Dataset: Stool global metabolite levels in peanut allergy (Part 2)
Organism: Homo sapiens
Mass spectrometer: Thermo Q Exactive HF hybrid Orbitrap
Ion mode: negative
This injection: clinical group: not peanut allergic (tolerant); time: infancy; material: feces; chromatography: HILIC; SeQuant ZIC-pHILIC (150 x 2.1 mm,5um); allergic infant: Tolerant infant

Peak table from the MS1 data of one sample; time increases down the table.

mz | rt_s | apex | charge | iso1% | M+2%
93.000 | 13 | 1.5e5 | - | - | -
89.039 | 14 | 1.8e5 | - | - | -
116.928 | 14 | 1.2e5 | - | - | -
193.071 | 14 | 6.3e4 | - | - | -
80.011 | 14 | 6.2e4 | - | - | -
92.021 | 16 | 5.8e4 | - | - | -
169.098 | 16 | 4.7e4 | - | - | -
89.008 | 17 | 2.2e5 | - | - | -
74.990 | 17 | 4.4e4 | - | - | -
146.024 | 19 | 4.0e4 | - | - | -
122.024 | 19 | 3.8e4 | - | - | -
109.040 | 22 | 5.8e4 | - | - | -
128.071 | 22 | 5.3e4 | - | - | -
131.034 | 23 | 4.3e4 | - | - | -
184.967 | 25 | 6.7e4 | - | - | -
122.967 | 26 | 1.2e5 | - | - | -
91.039 | 27 | 1.5e5 | - | - | -
128.035 | 28 | 5.1e4 | - | - | -
172.957 | 28 | 3.8e4 | - | - | -
105.935 | 32 | 4.3e4 | - | - | -
91.039 | 35 | 9.6e4 | - | - | -
103.998 | 40 | 4.1e4 | - | - | -
114.935 | 40 | 3.9e4 | - | - | -
105.935 | 40 | 3.8e4 | - | - | -
109.040 | 41 | 5.5e4 | - | - | -
89.039 | 41 | 4.9e4 | - | - | -
107.035 | 41 | 4.1e4 | - | - | -
91.039 | 56 | 8.2e4 | - | - | -
107.035 | 56 | 4.5e4 | - | - | -
89.008 | 61 | 4.0e4 | - | - | -
125.035 | 65 | 4.8e4 | - | - | -
91.039 | 69 | 8.2e4 | - | - | -
100.039 | 70 | 4.3e4 | - | - | -
114.935 | 70 | 3.9e4 | - | - | -
89.008 | 73 | 4.4e4 | - | - | -
109.040 | 74 | 6.7e4 | - | - | -
93.018 | 81 | 4.2e4 | - | - | -
93.000 | 84 | 4.3e4 | - | - | -
89.008 | 85 | 4.1e4 | - | - | -
125.035 | 88 | 3.8e4 | - | - | -
105.935 | 91 | 3.9e4 | - | - | -
90.970 | 92 | 1.2e5 | - | - | -
114.936 | 97 | 3.9e4 | - | - | -
117.018 | 104 | 4.0e4 | - | - | -
114.935 | 112 | 4.3e4 | - | - | -
89.039 | 112 | 3.8e4 | - | - | -
115.039 | 115 | 4.7e4 | - | - | -
334.896 | 119 | 9.8e4 | - | - | -
400.868 | 120 | 9.3e4 | - | - | -
169.098 | 120 | 5.0e4 | - | - | -
162.959 | 121 | 1.7e5 | - | - | -
184.967 | 121 | 1.5e5 | - | - | -
101.060 | 121 | 1.3e5 | - | - | -
272.922 | 121 | 6.2e4 | - | - | -
95.979 | 121 | 4.7e4 | - | - | -
294.903 | 123 | 1.5e5 | - | - | -
74.990 | 123 | 6.8e4 | - | - | -
93.018 | 123 | 4.2e4 | - | - | -
80.011 | 124 | 8.3e4 | - | - | -
109.040 | 125 | 4.9e4 | - | - | -
93.018 | 131 | 4.3e4 | - | - | -
102.055 | 140 | 3.9e4 | - | - | -
93.018 | 141 | 4.7e4 | - | - | -
103.998 | 144 | 6.4e4 | - | - | -
114.935 | 144 | 4.6e4 | - | - | -
129.091 | 144 | 3.9e4 | - | - | -
90.027 | 145 | 4.6e4 | - | - | -
92.024 | 145 | 4.0e4 | 1 | 13 | -
85.028 | 145 | 3.8e4 | - | - | -
172.957 | 147 | 5.1e4 | - | - | -
109.040 | 147 | 3.8e4 | - | - | -
92.021 | 149 | 7.7e4 | 1 | 7 | -
93.000 | 151 | 4.7e4 | - | - | -
115.039 | 153 | 4.7e4 | - | - | -
91.039 | 159 | 7.4e4 | - | - | -
278.225 | 160 | 4.9e4 | - | - | -
93.018 | 160 | 4.6e4 | - | - | -
281.633 | 162 | 5.2e4 | - | - | -
89.008 | 162 | 3.9e4 | - | - | -
300.140 | 163 | 1.1e5 | 2 | 23 | -
527.305 | 163 | 5.3e4 | 1 | 49 | -
409.166 | 163 | 4.9e4 | - | - | -
115.039 | 163 | 4.2e4 | - | - | -
301.646 | 163 | 3.8e4 | - | - | -
398.309 | 163 | 3.8e4 | - | - | -
295.617 | 165 | 2.0e5 | - | - | -
314.119 | 165 | 8.8e4 | 2 | 27 | -
481.299 | 165 | 7.8e4 | - | - | -
279.117 | 165 | 7.5e4 | - | - | -
395.151 | 165 | 6.6e4 | - | - | -
302.137 | 165 | 5.4e4 | - | - | -
89.038 | 165 | 3.8e4 | - | - | -
183.010 | 167 | 2.2e5 | - | - | -
387.185 | 167 | 2.1e5 | 1 | 23 | -
307.130 | 167 | 1.8e5 | - | - | -
311.069 | 167 | 1.8e5 | 1 | 16 | 19
281.132 | 167 | 1.6e5 | - | - | -
293.612 | 167 | 1.2e5 | - | - | -
325.078 | 167 | 1.0e5 | - | - | -
303.606 | 167 | 1.0e5 | - | - | -
297.060 | 167 | 9.6e4 | - | - | -
295.264 | 167 | 7.2e4 | - | - | -
123.901 | 167 | 6.1e4 | - | - | -
316.636 | 167 | 5.0e4 | - | - | -
300.619 | 167 | 4.1e4 | - | - | -
310.135 | 167 | 4.0e4 | - | - | -
293.133 | 167 | 3.9e4 | - | - | -
308.129 | 167 | 3.8e4 | - | - | -
241.117 | 168 | 1.9e5 | 2 | 25 | -
359.153 | 168 | 1.7e5 | - | - | -
310.615 | 168 | 1.7e5 | 2 | 34 | -
281.122 | 168 | 1.6e5 | - | - | -
269.249 | 168 | 1.5e5 | - | - | -
309.280 | 168 | 1.3e5 | 1 | 20 | -
317.143 | 168 | 1.2e5 | 2 | 34 | -
299.629 | 168 | 1.2e5 | - | - | -
293.630 | 168 | 1.2e5 | 2 | 51 | -
337.184 | 168 | 9.5e4 | 1 | 25 | -
339.233 | 168 | 7.1e4 | - | - | -
301.130 | 168 | 6.9e4 | - | - | -
288.638 | 168 | 6.6e4 | - | - | -
285.623 | 168 | 6.1e4 | - | - | -
79.954 | 168 | 6.0e4 | - | - | -
276.636 | 168 | 5.9e4 | - | - | -
239.059 | 168 | 5.4e4 | - | - | -
280.604 | 168 | 5.2e4 | - | - | -
557.315 | 168 | 4.8e4 | - | - | -
197.026 | 168 | 4.3e4 | - | - | -
590.245 | 168 | 4.0e4 | - | - | -
295.111 | 170 | 2.5e5 | - | - | -
300.638 | 170 | 2.0e5 | 2 | 44 | -
315.127 | 170 | 1.7e5 | 2 | 53 | -
303.233 | 170 | 1.6e5 | - | - | -
301.609 | 170 | 1.4e5 | 2 | 30 | -
321.174 | 170 | 1.4e5 | - | - | -
350.175 | 170 | 1.0e5 | 2 | 67 | -
497.294 | 170 | 1.0e5 | 1 | 18 | -
295.609 | 170 | 9.5e4 | - | - | -
395.189 | 170 | 9.3e4 | - | - | -
106.040 | 170 | 8.6e4 | - | - | -
309.145 | 170 | 8.2e4 | - | - | -
294.104 | 170 | 7.8e4 | - | - | -
273.081 | 170 | 6.7e4 | - | - | -
526.284 | 170 | 5.3e4 | - | - | -
327.163 | 170 | 4.8e4 | - | - | -
166.957 | 170 | 4.6e4 | - | - | -
543.300 | 170 | 4.2e4 | - | - | -
341.179 | 170 | 4.0e4 | - | - | -
309.625 | 172 | 2.3e5 | 2 | 33 | -
316.135 | 172 | 2.3e5 | 2 | 26 | -
397.205 | 172 | 1.8e5 | 1 | 27 | -
343.167 | 172 | 1.5e5 | 2 | 50 | -
311.072 | 172 | 1.4e5 | - | - | -
248.080 | 172 | 1.2e5 | - | - | -
392.117 | 172 | 1.2e5 | - | - | -
88.039 | 172 | 1.2e5 | - | - | -
292.622 | 172 | 1.2e5 | 2 | 19 | -
374.245 | 172 | 1.1e5 | - | - | -
303.109 | 172 | 8.6e4 | - | - | -
296.111 | 172 | 8.3e4 | - | - | -
297.063 | 172 | 7.7e4 | - | - | -
303.614 | 172 | 7.5e4 | - | - | -
339.233 | 172 | 7.3e4 | - | - | -
367.159 | 172 | 6.9e4 | - | - | -
447.134 | 172 | 6.6e4 | - | - | -
293.675 | 172 | 6.4e4 | - | - | -
308.617 | 172 | 6.3e4 | - | - | -
555.335 | 172 | 6.0e4 | - | - | -
294.113 | 172 | 5.6e4 | - | - | -
341.170 | 172 | 5.5e4 | - | - | -
335.170 | 172 | 5.1e4 | - | - | -
294.683 | 172 | 4.3e4 | - | - | -
252.093 | 172 | 3.8e4 | - | - | -
295.129 | 172 | 3.8e4 | - | - | -
423.149 | 174 | 2.1e5 | - | - | -
253.217 | 174 | 2.1e5 | 1 | 19 | -
366.101 | 174 | 2.1e5 | - | - | -
311.269 | 174 | 2.0e5 | - | - | -
267.151 | 174 | 1.8e5 | 2 | 27 | -
308.635 | 174 | 1.7e5 | 2 | 48 | -
247.135 | 174 | 1.5e5 | - | - | -
326.306 | 174 | 1.1e5 | - | - | -
285.243 | 174 | 1.1e5 | - | - | -
255.306 | 174 | 7.6e4 | - | - | -
437.091 | 174 | 7.6e4 | - | - | -
304.117 | 174 | 7.4e4 | - | - | -
256.141 | 174 | 7.0e4 | - | - | -
285.614 | 174 | 6.6e4 | - | - | -
257.212 | 174 | 6.5e4 | - | - | -
527.268 | 174 | 6.3e4 | - | - | -
279.698 | 174 | 5.5e4 | - | - | -
307.631 | 174 | 5.3e4 | - | - | -
499.310 | 174 | 5.0e4 | - | - | -
270.138 | 174 | 4.5e4 | - | - | -
280.667 | 174 | 4.3e4 | - | - | -
277.626 | 175 | 2.1e5 | - | - | -
298.275 | 175 | 1.8e5 | - | - | -
328.269 | 175 | 1.7e5 | 2 | 41 | -
240.128 | 175 | 1.5e5 | - | - | -
277.181 | 175 | 1.5e5 | - | - | -
